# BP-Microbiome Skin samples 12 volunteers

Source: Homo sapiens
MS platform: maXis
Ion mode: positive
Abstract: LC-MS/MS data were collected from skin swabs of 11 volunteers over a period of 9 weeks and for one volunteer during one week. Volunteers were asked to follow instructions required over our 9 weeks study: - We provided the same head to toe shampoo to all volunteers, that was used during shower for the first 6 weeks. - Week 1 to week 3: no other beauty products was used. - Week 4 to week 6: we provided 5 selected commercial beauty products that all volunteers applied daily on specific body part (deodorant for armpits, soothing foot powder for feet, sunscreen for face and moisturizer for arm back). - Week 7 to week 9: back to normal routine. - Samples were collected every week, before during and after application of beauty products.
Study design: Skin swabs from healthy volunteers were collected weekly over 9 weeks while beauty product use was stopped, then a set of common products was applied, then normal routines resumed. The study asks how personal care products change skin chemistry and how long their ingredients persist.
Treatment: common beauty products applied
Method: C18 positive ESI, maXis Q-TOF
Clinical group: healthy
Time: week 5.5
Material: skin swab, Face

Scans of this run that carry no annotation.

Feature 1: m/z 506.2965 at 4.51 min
<503.3784, 604>
<473.2494, 571>
<472.2704, 813>
<471.2570, 758>
<470.3448, 681>
<469.3020, 593>
<456.1570, 560>
<453.2436, 999>
<452.2211, 593>
<442.1990, 560>
<414.1686, 659>
<413.3114, 571>
<412.1079, 593>
<371.2213, 856>
<359.1789, 582>
<344.2040, 604>
<340.1443, 637>
<321.2322, 626>
<321.1467, 637>
<284.9638, 604>
<268.7542, 604>
<267.1499, 681>
<266.1695, 659>
<246.1446, 780>
<245.1369, 801>
<240.1774, 681>
<238.0931, 703>
<227.1472, 856>
<225.1006, 648>
<209.1016, 725>
<208.1340, 692>
<202.1265, 582>
<187.1391, 747>
<171.1041, 670>
<155.1074, 560>
<140.0688, 582>

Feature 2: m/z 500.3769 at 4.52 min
<500.3828, 783>
<485.2884, 675>
<484.4042, 864>
<483.3940, 797>
<483.2873, 756>
<482.3543, 932>
<471.3283, 648>
<443.1484, 783>
<441.1879, 648>
<435.2661, 797>
<431.2936, 797>
<398.9893, 999>
<393.2444, 635>
<365.2513, 688>
<333.0578, 932>
<297.1899, 932>
<290.9956, 770>
<270.2129, 675>
<251.1570, 702>
<229.1391, 837>
<223.1245, 797>
<220.1885, 770>
<209.1476, 742>
<209.0499, 648>
<207.1400, 904>
<207.1028, 797>
<207.0370, 810>
<188.0975, 864>
<177.1143, 675>
<175.1322, 797>
<171.0998, 661>
<135.1115, 797>
<133.0857, 675>
<123.0804, 999>
<113.0598, 770>
<89.0611, 851>

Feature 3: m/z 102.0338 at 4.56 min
<97.0326, 580>
<88.0230, 999>
<79.0187, 878>

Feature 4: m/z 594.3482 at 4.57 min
<591.3556, 425>
<591.3156, 684>
<562.1729, 417>
<544.2977, 417>
<541.2841, 409>
<526.6201, 582>
<525.3982, 409>
<493.2699, 401>
<443.1991, 401>
<430.8813, 448>
<417.2171, 456>
<397.1771, 480>
<393.1620, 401>
<365.1643, 409>
<313.1638, 464>
<289.2183, 417>
<265.1653, 409>
<255.2418, 425>
<251.1352, 393>
<251.0186, 393>
<222.1459, 574>
<221.0983, 519>
<219.2105, 535>
<217.1375, 448>
<199.1279, 496>
<195.1755, 440>
<188.0950, 503>
<181.1213, 433>
<181.0490, 393>
<177.0907, 480>
<163.0596, 559>
<135.0886, 464>
<135.0470, 574>
<133.0876, 999>
<111.1216, 448>
<76.9909, 488>

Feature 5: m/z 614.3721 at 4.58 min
<612.3354, 211>
<522.1315, 153>
<473.0351, 165>
<472.3090, 179>
<458.9512, 158>
<441.1383, 158>
<435.2988, 182>
<390.4194, 175>
<358.0988, 158>
<339.1811, 153>
<306.8391, 158>
<273.2393, 446>
<267.1502, 225>
<265.1609, 213>
<256.2357, 534>
<255.2313, 999>
<245.0825, 184>
<237.2161, 242>
<221.1400, 153>
<220.2203, 279>
<219.2120, 255>
<209.1219, 177>
<199.1692, 160>
<177.1151, 390>
<168.1110, 354>
<163.0591, 347>
<146.0959, 172>
<145.0517, 289>
<142.0878, 160>
<133.1111, 194>
<133.0865, 449>
<132.1107, 150>
<124.0805, 211>
<116.9354, 150>
<91.0779, 182>
<89.0621, 158>

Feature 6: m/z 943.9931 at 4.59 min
<943.9966, 999>
<880.3540, 247>
<795.2834, 304>
<753.8037, 362>
<726.3105, 333>
<699.1862, 258>
<680.2921, 281>
<679.1518, 316>
<595.2002, 264>
<484.0635, 235>
<469.1389, 258>
<464.7872, 253>
<462.2535, 299>
<457.2578, 281>
<443.1071, 339>
<442.2162, 419>
<404.2405, 270>
<397.1533, 339>
<359.1190, 379>
<357.1326, 344>
<347.2353, 264>
<343.1393, 293>
<328.2360, 235>
<325.1495, 270>
<311.1583, 299>
<299.0575, 241>
<290.1690, 408>
<287.2035, 321>
<277.9438, 253>
<265.1589, 350>
<263.1266, 287>
<258.1138, 293>
<217.1199, 253>
<191.0703, 247>
<177.1092, 264>
<141.0211, 310>

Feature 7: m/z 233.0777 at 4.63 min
<233.0773, 999>
<217.1432, 330>
<217.1109, 321>
<216.0490, 403>
<211.1101, 458>
<199.1306, 513>
<193.0787, 110>
<191.0207, 467>
<173.1289, 495>
<161.1265, 82>
<123.9244, 293>

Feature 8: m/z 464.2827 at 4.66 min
<464.2769, 507>
<462.2506, 325>
<441.1630, 401>
<430.1921, 401>
<429.2437, 363>
<429.1931, 636>
<427.2359, 356>
<422.9167, 340>
<411.0836, 379>
<409.2638, 416>
<406.6579, 394>
<403.0659, 431>
<391.2287, 356>
<300.7062, 636>
<298.1332, 356>
<296.8200, 340>
<290.2501, 356>
<289.1267, 340>
<275.1598, 447>
<269.1813, 356>
<259.1622, 333>
<245.1383, 651>
<243.1596, 386>
<223.1394, 363>
<223.1068, 484>
<188.1249, 431>
<155.1223, 447>
<150.1393, 462>
<137.0549, 379>
<133.0842, 333>
<133.0655, 999>
<123.0804, 424>
<109.0648, 356>
<99.0461, 447>
<87.0428, 401>
<81.0997, 356>

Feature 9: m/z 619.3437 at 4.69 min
<617.3083, 428>
<569.2552, 276>
<565.2402, 241>
<563.3277, 305>
<550.9962, 305>
<494.2942, 276>
<466.5370, 438>
<463.0697, 285>
<440.2656, 305>
<417.2897, 369>
<416.2303, 241>
<410.3905, 413>
<358.2150, 256>
<341.2487, 251>
<307.1836, 246>
<305.1765, 256>
<302.2734, 364>
<285.1349, 256>
<271.1254, 261>
<270.8243, 305>
<266.2489, 285>
<266.0041, 246>
<250.2379, 246>
<243.0790, 315>
<200.1248, 320>
<197.1242, 359>
<190.1233, 251>
<188.1357, 310>
<177.1125, 999>
<131.0866, 261>
<125.0578, 261>
<103.0364, 241>
<102.0681, 266>
<101.0564, 285>
<89.0640, 280>
<81.0728, 256>

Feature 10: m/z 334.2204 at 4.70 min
<332.1514, 300>
<328.0556, 310>
<318.1860, 327>
<317.1868, 336>
<312.2074, 619>
<311.1475, 318>
<301.1890, 318>
<300.1877, 451>
<299.1848, 601>
<297.2414, 256>
<297.2002, 389>
<281.1776, 619>
<280.2351, 460>
<227.2052, 203>
<220.1472, 548>
<202.1152, 486>
<188.1466, 336>
<171.1440, 398>
<159.0338, 601>
<153.1207, 310>
<151.0809, 424>
<149.0570, 999>
<147.1123, 327>
<107.0726, 592>
<106.0425, 336>
<105.0336, 442>
<101.0624, 292>
<98.9096, 345>
<91.0570, 310>

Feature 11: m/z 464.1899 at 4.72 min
<462.3002, 281>
<447.2383, 297>
<445.1764, 297>
<403.2097, 260>
<397.1213, 250>
<379.8972, 255>
<367.2107, 276>
<342.1051, 375>
<341.0974, 510>
<324.2144, 260>
<305.1281, 250>
<267.1565, 317>
<249.1009, 265>
<245.1352, 250>
<238.0872, 255>
<237.0820, 260>
<235.1667, 328>
<227.1339, 245>
<211.1297, 250>
<207.1343, 302>
<194.1242, 276>
<193.1284, 380>
<193.1050, 286>
<193.0850, 463>
<185.1159, 255>
<149.0594, 999>
<149.0250, 531>
<139.1129, 250>
<137.0596, 270>
<132.1175, 291>
<132.0992, 245>
<121.0358, 245>
<105.0357, 603>
<99.0442, 297>
<97.0991, 260>
<81.0693, 338>

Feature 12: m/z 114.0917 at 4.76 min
<114.0935, 999>
<96.9954, 155>
<92.0500, 260>

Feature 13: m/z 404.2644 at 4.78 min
<404.2698, 999>
<389.2381, 790>
<386.2528, 790>
<370.2687, 465>
<369.2213, 465>
<369.1908, 511>
<367.2224, 651>
<362.2073, 697>
<358.2117, 511>
<352.2245, 558>
<335.2313, 569>
<330.1694, 581>
<323.2704, 523>
<304.1048, 627>
<272.1841, 743>
<234.1133, 569>
<229.0973, 616>
<226.1311, 523>
<217.0145, 476>
<207.1345, 685>
<203.0662, 604>
<197.1301, 500>
<189.1325, 476>
<189.0013, 616>
<188.1297, 801>
<187.0876, 511>
<184.1248, 558>
<184.0762, 616>
<170.1107, 779>
<166.1208, 674>
<157.1220, 569>
<140.0690, 465>
<123.0828, 732>
<98.8544, 639>
<95.0843, 453>
<93.0483, 488>

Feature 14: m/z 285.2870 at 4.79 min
<285.2887, 999>
<282.1654, 38>
<269.2466, 56>
<269.2173, 35>
<269.1782, 61>
<263.0459, 30>
<247.0969, 38>
<242.2430, 16>
<242.1254, 29>
<241.9893, 13>
<241.2817, 18>
<241.2356, 175>
<240.2325, 757>
<240.1682, 36>
<223.1098, 60>
<209.0730, 45>
<188.1249, 27>
<183.1738, 45>
<153.8646, 62>
<151.0810, 25>
<128.1085, 33>
<115.1046, 33>
<109.1022, 106>
<97.0619, 20>
<87.8999, 26>
<80.9512, 62>

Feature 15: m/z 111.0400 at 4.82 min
<97.0267, 985>
<96.0113, 771>
<91.0305, 999>
<87.0057, 799>

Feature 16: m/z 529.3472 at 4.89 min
<529.3492, 999>
<527.3229, 310>
<527.2905, 259>
<527.2585, 259>
<519.0015, 238>
<497.3088, 316>
<487.2612, 233>
<477.2771, 248>
<457.2617, 300>
<441.2448, 238>
<439.2402, 274>
<416.2265, 280>
<397.2718, 233>
<371.2138, 321>
<366.3007, 248>
<343.6511, 321>
<342.2448, 331>
<317.2117, 248>
<289.2011, 326>
<289.1775, 280>
<266.1015, 228>
<256.1849, 274>
<242.0944, 228>
<221.1365, 269>
<212.1381, 368>
<205.1620, 310>
<200.0855, 269>
<171.1103, 435>
<168.1077, 336>
<161.1189, 342>
<143.1251, 305>
<124.0816, 254>
<123.0562, 383>
<102.0681, 248>
<89.0585, 626>
<81.0729, 285>

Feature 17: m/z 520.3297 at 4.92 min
<507.5034, 241>
<502.4114, 335>
<498.4845, 345>
<486.2483, 251>
<484.3039, 518>
<476.2572, 267>
<460.2851, 251>
<441.2049, 267>
<435.2664, 314>
<427.1260, 241>
<420.2271, 246>
<418.2652, 246>
<363.2180, 267>
<352.1982, 303>
<341.2380, 288>
<341.2123, 382>
<306.9366, 429>
<305.1745, 314>
<300.9512, 335>
<279.1481, 309>
<266.1794, 377>
<243.1505, 361>
<231.1176, 309>
<226.9508, 251>
<226.1250, 371>
<221.1425, 282>
<207.0486, 366>
<194.1049, 277>
<190.1179, 345>
<188.1222, 272>
<179.0697, 251>
<168.1072, 340>
<153.0987, 277>
<151.0786, 251>
<102.0668, 999>
<89.0620, 345>

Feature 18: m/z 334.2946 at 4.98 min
<334.2909, 999>
<318.2712, 105>
<317.1728, 265>
<316.3272, 235>
<316.2918, 200>
<315.2285, 85>
<303.2038, 220>
<300.1446, 220>
<299.2292, 65>
<280.2318, 195>
<268.2657, 215>
<265.1425, 260>
<239.2387, 265>
<233.2287, 340>
<218.9338, 200>
<216.9557, 365>
<203.1198, 280>
<197.1606, 250>
<194.1602, 175>
<193.1974, 300>
<171.1077, 270>
<169.1216, 235>
<161.0962, 190>
<150.9466, 105>
<149.0589, 360>
<123.0981, 230>
<111.0817, 230>
<102.0902, 195>

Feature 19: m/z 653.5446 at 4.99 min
<651.4222, 164>
<651.3393, 219>
<639.3278, 198>
<637.3539, 150>
<636.3355, 140>
<634.3663, 144>
<620.3746, 161>
<615.3443, 140>
<598.4391, 157>
<437.1678, 154>
<408.1707, 157>
<395.8902, 147>
<391.2484, 150>
<373.2427, 144>
<365.2324, 205>
<347.2499, 185>
<345.1711, 150>
<339.2728, 198>
<338.9539, 185>
<338.2639, 999>
<337.0533, 164>
<323.2379, 154>
<316.2918, 185>
<271.1648, 229>
<258.1743, 304>
<248.2450, 185>
<243.1535, 198>
<236.1432, 161>
<227.1304, 219>
<197.0741, 198>
<155.1025, 280>
<140.0665, 175>
<133.0881, 202>
<114.0640, 161>
<113.0556, 215>
<89.0555, 157>

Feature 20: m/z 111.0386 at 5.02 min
<102.0361, 918>
<89.0255, 688>
<88.0248, 891>
<87.0094, 175>
<79.0187, 999>

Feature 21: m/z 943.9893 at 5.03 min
<943.9965, 999>
<941.8015, 186>
<883.1045, 202>
<869.9445, 194>
<842.5181, 190>
<842.3334, 194>
<774.5096, 318>
<664.9896, 198>
<631.0962, 186>
<616.3806, 260>
<611.0814, 202>
<603.4916, 235>
<602.2727, 219>
<597.4348, 219>
<597.3893, 392>
<549.3068, 289>
<511.1784, 186>
<504.2757, 182>
<483.9890, 198>
<475.1299, 206>
<439.3675, 454>
<425.3735, 198>
<422.3408, 231>
<421.3455, 421>
<421.0140, 248>
<381.3106, 194>
<363.2990, 202>
<339.1590, 219>
<320.0685, 206>
<310.1214, 210>
<262.1697, 186>
<218.1639, 194>
<201.1669, 289>
<185.0970, 318>
<180.0927, 190>
<147.0666, 178>

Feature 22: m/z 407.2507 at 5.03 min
<407.2515, 999>
<405.2562, 180>
<391.2643, 185>
<391.2131, 163>
<389.6969, 119>
<389.2406, 585>
<375.2658, 185>
<372.1913, 220>
<371.2446, 167>
<367.2222, 242>
<365.6810, 220>
<355.2828, 308>
<353.2959, 330>
<349.2236, 172>
<343.2239, 141>
<335.1401, 141>
<323.2166, 132>
<288.2285, 220>
<281.1812, 176>
<281.1345, 132>
<273.1523, 57>
<225.1455, 207>
<209.0759, 238>
<205.0824, 207>
<191.1060, 211>
<181.0490, 211>
<177.0827, 158>
<174.1349, 286>
<156.0771, 185>
<143.1037, 392>
<137.9828, 141>
<131.0822, 154>
<121.0404, 352>
<101.0585, 251>

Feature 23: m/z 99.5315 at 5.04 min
<97.0287, 999>
<88.0250, 447>

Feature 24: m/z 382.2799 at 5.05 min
<372.7399, 98>
<370.2493, 35>
<366.2362, 208>
<365.2605, 404>
<363.2444, 248>
<359.2394, 294>
<349.2198, 266>
<328.2611, 219>
<321.9526, 375>
<316.1081, 133>
<299.1399, 243>
<291.1891, 191>
<291.1179, 231>
<281.1712, 364>
<279.2710, 243>
<276.2362, 323>
<271.2303, 387>
<265.1847, 370>
<246.7283, 87>
<244.2242, 219>
<231.1750, 179>
<225.1097, 231>
<203.1057, 260>
<193.2500, 248>
<193.1699, 445>
<184.0734, 318>
<175.1226, 196>
<173.1420, 173>
<172.1416, 289>
<171.1379, 999>
<165.0922, 92>
<115.1132, 243>
<105.0724, 323>

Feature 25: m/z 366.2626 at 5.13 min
<366.2660, 999>
<364.2151, 330>
<363.1347, 380>
<349.2720, 570>
<349.2311, 355>
<348.2551, 495>
<347.3131, 578>
<347.1723, 281>
<324.1072, 91>
<323.9962, 421>
<313.1744, 429>
<283.2451, 322>
<265.0359, 272>
<250.0778, 512>
<227.0527, 198>
<214.1249, 132>
<204.1469, 339>
<170.0822, 487>
<156.0622, 132>
<149.0574, 429>
<145.0748, 405>
<130.0532, 264>
<126.1027, 503>
<101.0605, 339>
<99.0422, 371>

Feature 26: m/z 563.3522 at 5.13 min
<563.3577, 999>
<561.3468, 815>
<561.2871, 535>
<560.3173, 394>
<546.2659, 683>
<544.9982, 438>
<529.3059, 386>
<519.3190, 377>
<517.2416, 500>
<503.2629, 394>
<488.1791, 447>
<486.2528, 421>
<473.3594, 430>
<471.3503, 447>
<469.1044, 500>
<448.2691, 359>
<421.0631, 526>
<415.1609, 526>
<379.2351, 403>
<379.1809, 491>
<362.1996, 350>
<355.2004, 377>
<347.2168, 561>
<319.1917, 456>
<306.1848, 482>
<294.1957, 368>
<281.1913, 491>
<279.0585, 587>
<251.1352, 447>
<251.0722, 447>
<239.0790, 500>
<190.1289, 412>
<161.1392, 430>
<140.0760, 631>
<123.1202, 394>
<105.0745, 526>

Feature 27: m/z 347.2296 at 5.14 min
<347.2271, 579>
<345.6701, 329>
<345.2821, 250>
<345.1676, 270>
<333.2867, 197>
<329.2380, 112>
<328.2144, 302>
<327.1240, 191>
<313.2377, 335>
<311.3336, 296>
<311.2163, 375>
<310.2297, 191>
<292.0073, 335>
<291.2197, 381>
<288.9242, 355>
<288.2049, 270>
<287.1913, 999>
<283.2284, 230>
<277.2151, 296>
<256.1278, 39>
<246.2291, 421>
<245.0980, 243>
<240.2423, 289>
<231.9919, 283>
<211.0496, 177>
<177.1198, 381>
<175.1122, 230>
<174.0851, 414>
<163.1085, 237>
<155.0704, 401>
<149.1350, 283>
<139.1130, 401>
<123.1136, 283>
<121.0993, 545>
<99.0442, 486>
<85.0330, 401>

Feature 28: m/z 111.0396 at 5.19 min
<99.0106, 511>
<97.0295, 999>
<91.0248, 440>
<88.0174, 94>

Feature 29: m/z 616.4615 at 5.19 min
<599.4420, 617>
<579.2884, 494>
<549.0897, 584>
<539.1847, 494>
<537.2661, 505>
<461.1641, 584>
<431.2815, 561>
<431.2320, 516>
<416.2267, 550>
<391.2289, 539>
<389.2339, 572>
<365.1299, 617>
<333.2068, 965>
<327.2138, 505>
<325.2211, 640>
<320.9938, 483>
<319.2225, 561>
<304.2814, 528>
<285.2191, 550>
<269.1749, 696>
<261.8061, 707>
<256.1691, 651>
<243.1597, 550>
<233.1711, 999>
<196.1292, 707>
<189.1297, 494>
<185.0943, 516>
<184.1031, 572>
<184.0761, 662>
<181.1266, 550>
<175.1279, 550>
<167.0726, 662>
<161.1316, 617>
<157.1094, 539>
<147.1148, 572>
<117.0928, 763>

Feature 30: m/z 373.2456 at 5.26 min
<357.2154, 255>
<355.1931, 296>
<351.1769, 448>
<343.1873, 489>
<339.2178, 255>
<332.2135, 400>
<323.2561, 324>
<321.2434, 248>
<314.2097, 999>
<313.3398, 165>
<313.2516, 289>
<313.2155, 902>
<306.9158, 200>
<305.2464, 186>
<303.2284, 441>
<299.2054, 344>
<297.1115, 289>
<289.1474, 138>
<286.0760, 296>
<275.1339, 207>
<259.1881, 407>
<249.1796, 372>
<247.1252, 331>
<235.9968, 303>
<201.1484, 427>
<184.0951, 303>
<183.1200, 331>
<177.0934, 331>
<163.1187, 310>
<151.1202, 386>
<140.0619, 324>
<132.0628, 303>
<131.0823, 696>
<123.1181, 324>
<93.0713, 338>
<86.1051, 310>

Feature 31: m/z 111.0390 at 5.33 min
<102.0361, 387>
<100.0339, 354>
<97.0287, 999>
<96.0112, 387>
<90.9263, 129>
<90.0281, 180>
<88.8943, 168>
<88.0566, 45>
<88.0230, 490>
<83.9931, 432>

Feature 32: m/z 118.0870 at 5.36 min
<118.0877, 999>
<102.0583, 243>
<100.0261, 164>

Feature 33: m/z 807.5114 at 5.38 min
<805.4340, 68>
<770.3227, 64>
<765.3979, 61>
<543.0653, 68>
<465.2764, 79>
<465.0363, 60>
<461.2159, 84>
<439.2114, 81>
<437.2024, 69>
<429.0927, 58>
<427.2909, 61>
<415.2099, 57>
<395.3125, 75>
<395.2543, 62>
<394.3151, 166>
<393.3082, 999>
<393.0639, 65>
<392.3666, 72>
<338.1095, 58>
<336.2974, 71>
<335.3092, 194>
<329.6966, 84>
<319.2265, 85>
<295.9855, 73>
<290.2470, 136>
<268.2629, 152>
<263.2333, 58>
<245.1917, 80>
<179.1471, 67>
<177.1094, 87>
<171.1106, 128>
<161.0965, 64>
<157.0847, 81>
<135.0784, 67>
<133.0608, 72>
<126.0513, 166>

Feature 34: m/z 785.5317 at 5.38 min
<783.4213, 176>
<782.4923, 100>
<765.5684, 109>
<747.3724, 107>
<703.0242, 107>
<682.4255, 104>
<563.3289, 109>
<531.1833, 114>
<529.2013, 114>
<524.1873, 134>
<509.3245, 141>
<463.2247, 123>
<453.2161, 109>
<438.1902, 130>
<437.1893, 155>
<433.2329, 139>
<427.2909, 104>
<393.3334, 116>
<393.3041, 301>
<372.3490, 172>
<372.3235, 192>
<371.3273, 774>
<349.1683, 118>
<323.1527, 100>
<297.1399, 109>
<291.1624, 107>
<290.2493, 248>
<269.2709, 107>
<268.3215, 153>
<268.2626, 999>
<247.1317, 97>
<181.0412, 148>
<163.1112, 118>
<157.0947, 139>
<140.0479, 148>
<119.0843, 130>

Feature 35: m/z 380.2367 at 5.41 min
<380.2376, 999>
<367.1690, 517>
<365.2961, 629>
<364.3139, 319>
<363.3128, 508>
<360.7559, 698>
<347.1761, 250>
<344.2044, 508>
<342.2340, 284>
<336.0872, 241>
<332.2315, 431>
<327.1960, 284>
<317.7681, 551>
<312.1234, 431>
<281.1346, 422>
<276.9273, 310>
<270.0760, 405>
<237.1862, 439>
<235.1089, 413>
<231.7982, 164>
<227.1875, 525>
<199.1728, 491>
<197.1301, 293>
<195.1450, 388>
<188.1250, 482>
<181.0116, 491>
<175.1438, 422>
<127.0779, 344>

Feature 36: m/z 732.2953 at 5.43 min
<729.4371, 182>
<729.3447, 230>
<721.9131, 161>
<695.4378, 206>
<675.4473, 171>
<671.8098, 189>
<640.2281, 189>
<634.3465, 182>
<589.0854, 175>
<587.3450, 196>
<467.1630, 175>
<461.1086, 154>
<438.2535, 182>
<429.2239, 178>
<425.2710, 154>
<423.2073, 227>
<421.1895, 178>
<328.1747, 203>
<327.1599, 349>
<313.0406, 213>
<307.1316, 164>
<305.1421, 154>
<255.0885, 168>
<247.0282, 192>
<210.1552, 245>
<202.1154, 175>
<201.0894, 192>
<181.0784, 154>
<178.0566, 154>
<177.0549, 999>
<146.0341, 220>
<137.0550, 171>
<126.0960, 164>
<121.1058, 150>
<111.0817, 175>
<109.0670, 213>

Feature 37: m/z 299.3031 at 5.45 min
<297.2348, 134>
<297.1594, 167>
<283.1548, 158>
<282.9173, 152>
<282.2790, 152>
<282.2122, 81>
<281.2100, 161>
<280.2153, 152>
<270.9031, 72>
<269.2631, 200>
<268.3114, 95>
<268.2618, 999>
<268.1616, 122>
<264.2047, 182>
<263.1975, 191>
<250.9839, 110>
<246.1947, 149>
<211.2142, 89>
<203.1426, 146>
<177.0907, 167>
<177.0510, 119>
<145.0628, 137>
<139.0731, 161>
<136.0167, 89>
<129.0531, 104>
<128.1176, 164>

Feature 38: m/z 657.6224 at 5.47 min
<657.6129, 128>
<655.4211, 163>
<638.4337, 160>
<565.1793, 140>
<557.2627, 156>
<504.2891, 172>
<485.3414, 172>
<482.3547, 140>
<454.2657, 124>
<434.2095, 207>
<425.1522, 147>
<422.3408, 140>
<414.2742, 121>
<413.2512, 166>
<339.1590, 147>
<331.2140, 124>
<330.3309, 153>
<329.3137, 999>
<297.1662, 166>
<294.1889, 156>
<273.0965, 191>
<270.2687, 153>
<269.2696, 128>
<268.9663, 150>
<268.2613, 964>
<253.0890, 179>
<244.1434, 166>
<217.1198, 169>
<216.9002, 137>
<206.1228, 179>
<193.1589, 239>
<177.1383, 131>
<167.1060, 198>
<159.1167, 175>
<157.1194, 185>
<156.1094, 223>

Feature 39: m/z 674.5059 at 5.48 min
<674.5079, 999>
<641.3907, 180>
<639.4036, 248>
<600.3472, 197>
<554.3008, 294>
<547.4746, 218>
<543.3195, 227>
<518.2322, 185>
<468.3124, 189>
<463.2969, 235>
<452.3484, 222>
<425.3079, 189>
<415.2256, 252>
<393.2053, 206>
<387.1581, 218>
<371.0953, 201>
<352.2002, 218>
<338.1201, 248>
<337.2287, 227>
<334.9146, 214>
<318.2927, 180>
<303.2248, 277>
<291.1552, 227>
<269.8767, 206>
<253.1965, 306>
<245.1447, 269>
<234.1831, 252>
<233.1681, 281>
<229.1182, 256>
<209.1564, 273>
<189.1133, 269>
<188.1223, 214>
<179.1096, 239>
<175.1345, 466>
<168.1123, 269>
<117.0919, 466>

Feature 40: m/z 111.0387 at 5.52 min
<99.1115, 122>
<99.0778, 316>
<99.0185, 489>
<98.9848, 280>
<97.0276, 582>
<95.0881, 165>
<91.9298, 144>
<88.0244, 467>
<87.0022, 999>
